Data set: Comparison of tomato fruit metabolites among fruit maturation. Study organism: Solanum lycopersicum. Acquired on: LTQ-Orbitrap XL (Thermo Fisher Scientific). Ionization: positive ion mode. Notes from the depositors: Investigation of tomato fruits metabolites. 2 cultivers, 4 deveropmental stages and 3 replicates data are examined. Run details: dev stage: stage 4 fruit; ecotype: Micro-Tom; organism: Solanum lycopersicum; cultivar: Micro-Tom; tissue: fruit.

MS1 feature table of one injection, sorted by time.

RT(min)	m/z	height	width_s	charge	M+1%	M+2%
57.61	378.358	4.8e4	39	1	24	-
57.67	173.030	3.7e4	1111	-	-	-
57.71	350.326	2.2e5	35	1	23	-
57.71	333.300	1.6e5	35	1	21	-
57.71	151.097	1.4e5	39	-	-	-
57.71	378.329	8.8e4	38	-	-	-
57.71	235.176	3.9e4	24	-	-	-
57.94	268.263	9.6e4	24	1	20	-
58.07	107.070	4.0e4	47	-	-	-
58.36	102.091	2.3e5	93	-	-	-
58.76	124.015	4.9e4	2154	-	-	-
58.83	132.004	7.6e4	2207	-	-	-
58.83	235.175	3.7e4	30	-	-	-
58.90	435.394	4.2e4	20	-	-	-
59.19	804.604	8.2e4	48	-	-	-
59.33	805.608	3.9e4	48	-	-	-
59.46	760.578	2.3e5	44	1	42	9
59.56	102.091	2.2e5	28	-	-	-
59.56	718.558	3.7e4	43	1	19	-
59.59	699.525	3.5e4	47	1	40	-
59.63	235.176	6.2e4	22	-	-	-
59.82	235.174	3.9e4	13	-	-	-
59.88	655.499	5.1e4	41	1	36	-
59.91	235.184	5.7e4	50	-	-	-
60.00	693.455	3.5e4	39	1	39	-
60.06	102.091	2.3e5	170	-	-	-
60.09	611.473	6.7e4	44	1	33	-
60.18	649.429	4.2e4	51	1	32	-
60.21	463.130	1.6e5	22	1	8	20
60.21	445.120	6.9e4	22	1	28	20
60.21	480.157	5.1e4	23	-	-	-
60.27	371.228	4.9e4	51	-	-	-
60.27	371.101	3.5e4	23	1	29	-
60.30	327.201	8.2e4	51	-	-	-
60.30	567.447	8.2e4	47	1	31	-
60.30	464.129	4.3e4	22	-	-	-
60.39	605.402	5.1e4	54	1	30	-
60.54	523.420	9.3e4	43	1	26	-
60.57	561.376	5.4e4	53	-	-	-
60.60	235.176	3.8e4	9	-	-	-
60.75	479.394	1.2e5	48	1	24	-
60.75	283.175	1.2e5	57	1	14	-
60.75	517.350	5.2e4	48	1	30	-
60.75	350.258	4.5e4	18	2	39	-
60.78	205.633	9.5e4	22	2	21	-
60.78	331.284	6.2e4	22	1	21	-
60.78	234.132	6.2e4	24	2	24	-
60.78	435.306	5.2e4	26	1	25	-
60.78	218.157	3.9e4	24	-	-	-
60.81	395.255	3.8e4	22	1	23	-
60.84	401.248	6.9e4	22	1	12	-
60.84	313.274	5.8e4	22	1	19	-
60.84	416.275	5.5e4	26	1	24	-
60.84	375.249	3.8e4	22	1	21	-
60.84	685.519	3.6e4	16	1	42	-
60.84	358.244	3.6e4	18	2	49	-
60.84	430.201	3.4e4	24	1	22	-
60.87	415.237	5.3e4	24	-	-	-
60.94	239.149	1.2e5	57	-	-	-
60.97	435.368	1.6e5	50	1	27	-
60.97	480.426	3.6e4	44	-	-	-
61.09	473.324	4.6e4	50	-	-	-
61.19	235.185	4.3e4	26	1	23	-
61.19	235.175	4.0e4	23	-	-	-
61.22	392.345	9.0e4	46	-	-	-
61.22	436.400	5.6e4	46	1	32	-
61.31	195.123	1.5e5	55	-	-	-
61.31	429.298	3.5e4	46	-	-	-
61.37	151.096	1.4e5	56	1	8	-
61.43	364.342	2.1e5	44	1	24	-
61.43	392.373	4.5e4	44	1	23	-
61.46	347.316	1.4e5	48	-	-	-
61.46	265.253	5.0e4	21	-	-	-
61.49	390.313	3.7e4	27	1	23	33
61.61	235.175	3.5e4	66	-	-	-
61.70	107.070	4.6e4	49	-	-	-
61.93	372.347	1.2e5	27	1	26	-
62.42	283.282	4.1e4	30	-	-	-
62.66	235.184	5.2e4	24	-	-	-
62.73	102.091	1.8e5	405	-	-	-
63.26	354.337	5.3e4	22	1	32	-
63.26	235.175	3.8e4	22	-	-	-
63.59	235.184	5.5e4	18	-	-	-
63.69	235.176	6.2e4	8	-	-	-
63.93	235.186	4.5e4	34	-	-	-
64.16	235.176	4.9e4	34	-	-	-
64.46	235.176	3.7e4	36	-	-	-
65.37	235.176	5.0e4	20	-	-	-
65.41	414.358	8.0e4	44	-	-	-
66.20	513.405	6.5e4	32	1	37	-
66.62	871.479	6.1e4	18	1	56	14
66.62	379.156	4.6e4	20	2	43	-
66.62	387.142	4.2e4	14	2	33	-
66.62	1245.579	4.0e4	18	1	65	27
66.62	738.389	3.5e4	18	1	42	-
66.65	682.363	4.4e4	18	1	43	-
66.86	284.295	9.1e4	23	1	21	-
66.86	235.175	3.7e4	58	-	-	-
67.10	235.184	6.4e4	26	-	-	-
67.13	235.177	5.1e4	12	-	-	-
67.13	371.101	4.8e4	22	-	-	-
67.20	554.176	4.3e4	22	1	33	25
67.62	219.648	1.7e5	42	2	26	-
67.62	444.306	1.0e5	36	1	27	-
67.62	546.278	9.4e4	1532	-	-	-
67.62	240.161	3.8e4	38	2	30	-
67.66	227.634	6.9e4	36	2	28	-
67.66	453.253	6.0e4	36	1	30	-
67.66	653.590	5.5e4	29	1	48	-
67.66	458.232	5.0e4	40	1	39	-
67.66	248.649	3.8e4	34	-	-	-
67.66	462.317	3.4e4	38	-	-	-
67.69	423.286	1.3e5	32	1	23	-
67.69	463.337	1.2e5	34	1	26	-
67.69	188.000	8.0e4	34	-	-	-
67.69	443.268	7.7e4	40	1	25	-
67.69	249.148	7.5e4	34	-	-	-
67.69	1125.685	6.4e4	42	-	-	-
67.69	267.268	5.5e4	32	-	-	-
67.69	785.599	3.9e4	29	1	61	-
67.72	549.454	1.8e5	21	2	74	-
67.72	565.429	1.7e5	21	2	83	-
67.72	370.300	1.6e5	27	2	50	-
67.72	736.597	7.7e4	17	2	84	-
67.72	429.279	6.5e4	36	-	-	-
67.72	376.342	6.4e4	23	1	19	-
67.72	781.595	3.6e4	23	1	41	-
67.75	378.289	3.1e5	29	2	45	-
67.75	741.582	2.3e5	25	1	51	10
67.75	761.588	1.9e5	25	1	51	12
67.75	248.148	1.4e5	38	-	-	-
67.75	801.576	8.6e4	27	1	45	12
67.75	744.583	5.9e4	15	2	101	-
67.75	747.591	4.3e4	17	1	57	-
67.75	285.279	4.2e4	29	-	-	-
67.78	770.535	1.8e5	25	1	47	12
67.78	742.636	5.3e4	21	1	59	-
67.82	388.273	3.5e4	25	-	-	-
67.85	384.347	6.1e4	32	1	25	-
67.85	338.342	4.7e4	36	1	22	-
67.88	540.612	2.1e5	1670	3	98	-
67.88	535.271	6.8e4	1163	-	-	-
67.88	403.280	5.9e4	36	-	-	-
67.88	199.135	5.2e4	40	-	-	-
67.88	427.290	3.9e4	40	1	30	-
67.88	235.176	3.5e4	34	-	-	-
67.91	232.173	7.3e4	38	-	-	-
67.94	556.607	3.5e4	48	3	68	-
68.07	235.175	3.9e4	51	-	-	-
68.30	235.177	4.3e4	14	-	-	-
68.87	235.177	5.0e4	20	-	-	-
69.45	235.175	3.9e4	45	-	-	-
69.48	235.176	4.2e4	10	-	-	-
69.85	167.013	3.4e4	577	-	-	-
70.28	235.184	4.7e4	62	-	-	-
70.78	534.937	8.4e4	1201	-	-	-
71.12	442.389	6.6e4	36	1	33	-
71.28	235.174	3.5e4	8	-	-	-
71.52	235.184	4.8e4	141	-	-	-
71.72	551.351	6.4e4	1212	-	-	-
71.76	541.281	8.8e4	1394	-	-	-
71.96	545.944	1.1e5	1519	-	-	-
72.53	235.177	4.6e4	61	-	-	-
72.63	551.853	4.2e4	1092	-	-	-
72.63	235.175	4.0e4	18	-	-	-
73.30	546.613	4.1e4	698	-	-	-
73.60	235.176	4.5e4	22	-	-	-
74.27	235.185	3.4e4	20	-	-	-
74.80	235.185	5.0e4	24	-	-	-
74.86	371.316	3.4e4	32	1	29	-
74.97	235.176	4.2e4	24	-	-	-
75.14	149.023	9.5e4	28	-	-	-
75.24	279.159	3.8e4	34	1	17	-
76.08	235.184	4.5e4	36	1	12	-
76.48	470.420	1.3e5	26	1	30	-
76.71	235.185	3.4e4	32	1	10	-
77.96	144.982	1.5e5	283	-	-	-
78.43	235.177	4.8e4	10	-	-	-
78.60	111.020	4.1e4	894	-	-	-
78.80	399.347	7.0e4	79	1	27	-
79.58	144.982	1.8e5	102	-	-	-
80.37	459.308	4.1e4	640	1	24	-
80.61	144.982	1.7e5	50	-	-	-
80.64	146.980	8.2e4	355	-	-	-
80.64	503.334	4.7e4	656	1	34	-
80.64	473.324	3.6e4	607	-	-	-
80.68	649.429	3.4e4	451	-	-	-
80.78	635.413	3.8e4	620	-	-	-
80.85	144.982	1.8e5	82	-	-	-
81.40	605.402	3.9e4	610	-	-	-
82.15	144.982	1.9e5	14	-	-	-
82.15	561.376	4.5e4	566	1	38	-
82.63	144.982	1.9e5	21	-	-	-
82.94	427.378	5.5e4	25	1	30	-
82.97	144.982	2.1e5	20	-	-	-
83.14	547.360	5.1e4	564	-	-	-
83.18	517.350	5.1e4	604	-	-	-
83.28	146.980	1.1e5	142	-	-	-
83.38	415.282	3.4e4	626	-	-	-
83.52	144.982	2.7e5	34	-	-	-
83.55	591.387	4.5e4	567	-	-	-
83.85	144.982	2.8e5	18	-	-	-
84.02	144.982	3.0e5	18	1	5	42
84.19	146.980	1.3e5	22	-	-	-
84.19	103.956	4.4e4	293	-	-	-
84.22	144.982	3.0e5	24	-	-	-
84.22	282.021	9.8e4	857	-	-	-
84.26	284.018	9.2e4	811	-	-	-
84.56	144.982	2.9e5	10	-	-	-
84.56	146.980	1.3e5	276	-	-	-
85.26	144.982	2.5e5	48	-	-	-
85.59	235.184	3.8e4	19	1	12	-
85.95	144.982	2.5e5	16	-	-	-
86.76	144.982	2.2e5	41	-	-	-
87.08	636.577	3.7e4	35	1	40	-
87.22	311.001	8.0e4	1178	-	-	-
87.67	592.551	4.3e4	35	1	36	-
88.05	235.175	3.7e4	54	-	-	-
88.05	235.177	3.6e4	23	-	-	-
88.09	694.619	4.9e4	39	1	41	9
88.28	144.982	1.9e5	126	-	-	-
88.38	1194.818	3.6e4	12	1	74	29
88.63	650.593	6.1e4	35	1	40	7
89.18	235.185	3.6e4	79	-	-	-
89.21	606.567	6.2e4	37	1	34	-
89.37	610.184	6.0e4	16	1	36	27
89.41	235.185	5.2e4	8	-	-	-
89.41	235.177	4.4e4	8	-	-	-
89.41	235.186	3.5e4	12	-	-	-
89.56	144.982	1.5e5	13	-	-	-
89.89	235.177	4.8e4	17	-	-	-
89.99	680.480	6.9e4	18	1	55	11
89.99	663.454	6.6e4	18	1	41	9
90.05	562.540	4.4e4	35	-	-	-
90.15	664.609	3.6e4	43	-	-	-
91.11	235.184	3.8e4	64	-	-	-
91.69	144.982	1.8e5	172	-	-	-
92.50	235.185	3.6e4	35	-	-	-
92.70	235.176	4.2e4	29	-	-	-
92.96	235.185	3.7e4	13	-	-	-
93.24	235.184	4.2e4	31	-	-	-
94.28	235.184	3.8e4	23	-	-	-
94.60	309.004	8.3e4	4200	1	6	-
94.63	1120.729	4.1e4	815	-	-	-
94.89	235.176	4.3e4	22	-	-	-
95.22	144.982	1.7e5	116	-	-	-
95.60	235.176	3.4e4	37	-	-	-
96.05	235.184	3.9e4	75	-	-	-
96.73	235.184	4.0e4	14	-	-	-
97.74	1123.678	3.0e5	745	1	64	24
97.74	1139.652	1.1e5	1277	1	66	-
97.84	144.982	2.5e5	11	-	-	-
97.84	139.987	1.2e5	7	-	-	-
97.84	111.020	1.2e5	6	-	-	-
97.84	1081.610	3.6e4	19	-	-	-
97.88	494.812	1.6e5	7	-	-	-
97.88	141.958	1.2e5	8	-	-	-
97.88	302.898	8.2e4	8	-	-	-
97.88	125.986	7.9e4	5	-	-	-
97.88	167.013	6.5e4	5	-	-	-
97.88	343.924	4.6e4	9	-	-	-
97.88	315.929	4.2e4	6	-	-	-
97.90	165.991	2.5e5	6	-	-	-
97.90	223.988	2.2e5	21	1	6	-
97.90	142.991	2.1e5	8	-	-	-
97.90	207.018	2.1e5	6	-	-	-
97.90	291.890	2.0e5	4	-	-	-
97.90	111.522	1.6e5	8	-	-	-
97.90	100.510	1.5e5	8	-	-	-
97.90	125.972	1.3e5	8	-	-	-
97.90	124.964	1.2e5	8	-	-	-
97.90	113.017	1.2e5	8	-	-	-
97.90	181.988	1.1e5	6	-	-	-
97.90	178.991	1.1e5	16	-	-	-
97.90	140.962	1.1e5	8	-	-	-
97.90	167.986	9.6e4	6	-	-	-
97.90	354.932	9.5e4	9	-	-	-
97.90	188.979	8.9e4	8	-	-	-
97.90	273.917	8.1e4	4	-	-	-
97.90	100.957	7.9e4	6	-	-	-
97.90	209.013	7.2e4	6	-	-	-
97.90	117.960	6.4e4	6	-	-	-
97.90	330.916	6.4e4	6	1	22	-
97.90	112.520	6.0e4	7	-	-	-
97.90	137.964	5.7e4	19	-	-	-
97.90	313.905	5.5e4	12	-	-	-
97.90	139.990	4.9e4	4	-	-	-
97.90	142.984	4.8e4	4	-	-	-
97.90	127.968	4.5e4	8	-	-	-
97.90	112.518	4.3e4	6	-	-	-
97.90	181.014	4.0e4	6	-	-	-
97.90	174.957	4.0e4	14	-	-	-
97.90	226.012	3.9e4	6	-	-	-
97.90	126.960	3.9e4	6	-	-	-
97.90	145.981	3.3e4	6	-	-	-
97.92	271.916	1.8e5	6	-	-	-
97.92	251.939	1.6e5	9	-	-	-
97.92	156.991	1.3e5	9	-	-	-
97.92	291.885	1.1e5	6	-	-	-
97.92	145.954	1.1e5	8	-	-	-
97.92	102.034	1.0e5	9	-	-	-
97.92	286.892	7.8e4	6	-	-	-
97.92	579.311	7.7e4	9	2	82	-
97.92	205.017	5.8e4	9	-	-	-
97.92	559.253	5.4e4	21	3	77	-
97.92	158.986	5.2e4	11	-	-	-
97.92	570.325	4.9e4	6	2	69	-
97.92	235.962	4.0e4	14	-	-	-
97.92	306.892	3.6e4	10	-	-	-
97.94	158.003	2.9e5	4	-	-	-
97.94	122.964	2.2e5	49	-	-	-
97.94	195.993	1.3e5	21	-	-	-
97.94	169.977	1.1e5	34	-	-	-
97.94	328.915	7.0e4	7	-	-	-
97.94	253.935	6.8e4	9	-	-	-
97.94	300.897	6.8e4	14	1	16	-
97.94	110.008	5.5e4	9	-	-	-
97.94	285.893	5.0e4	9	-	-	-
97.94	165.983	4.9e4	12	-	-	-
97.94	233.967	4.7e4	19	-	-	-
97.94	246.862	3.7e4	11	-	-	-
97.94	341.924	3.6e4	12	-	-	-
97.94	249.944	3.5e4	14	-	-	-
97.94	272.902	3.5e4	15	-	-	-
97.97	201.976	6.8e4	12	-	-	-
97.97	251.935	4.2e4	26	-	-	-
97.97	111.984	4.0e4	33	-	-	-
97.97	152.995	3.5e4	49	-	-	-
97.97	126.972	3.5e4	14	-	-	-
97.99	172.956	2.1e5	30	1	4	35
97.99	249.939	2.1e5	65	-	-	-
97.99	540.612	1.0e5	44	-	-	-
97.99	128.951	9.4e4	51	-	-	-
97.99	578.311	8.1e4	42	-	-	-
98.02	199.975	6.7e4	11	-	-	-
98.07	147.971	5.1e4	39	-	-	-
98.07	546.278	5.1e4	37	-	-	-
98.07	111.968	4.2e4	71	-	-	-
98.10	192.061	1.4e5	57	-	-	-
98.10	540.947	8.2e4	45	3	55	-
98.10	419.191	8.1e4	36	-	-	-
98.10	558.920	6.5e4	69	-	-	-
98.10	578.813	6.4e4	38	-	-	-
98.10	563.917	3.5e4	25	3	72	-
98.13	235.184	6.2e4	61	-	-	-
98.16	122.019	5.3e4	68	-	-	-
98.19	173.030	2.7e5	67	-	-	-
98.19	150.014	1.8e5	78	-	-	-
98.19	275.938	6.5e4	60	-	-	-
98.19	534.937	5.4e4	28	-	-	-
98.22	558.585	8.9e4	69	-	-	-
98.22	419.442	5.4e4	39	-	-	-
98.22	545.944	5.1e4	33	-	-	-
98.22	605.249	4.8e4	45	1	36	-
98.24	104.009	4.6e4	66	-	-	-
98.33	199.029	1.4e5	80	-	-	-
98.33	145.035	1.3e5	66	-	-	-
98.36	247.943	1.5e5	93	1	6	-
98.51	235.176	3.4e4	46	-	-	-
98.75	185.985	5.5e4	62	-	-	-
99.79	280.995	4.7e4	20	-	-	-
99.88	235.186	3.8e4	11	-	-	-
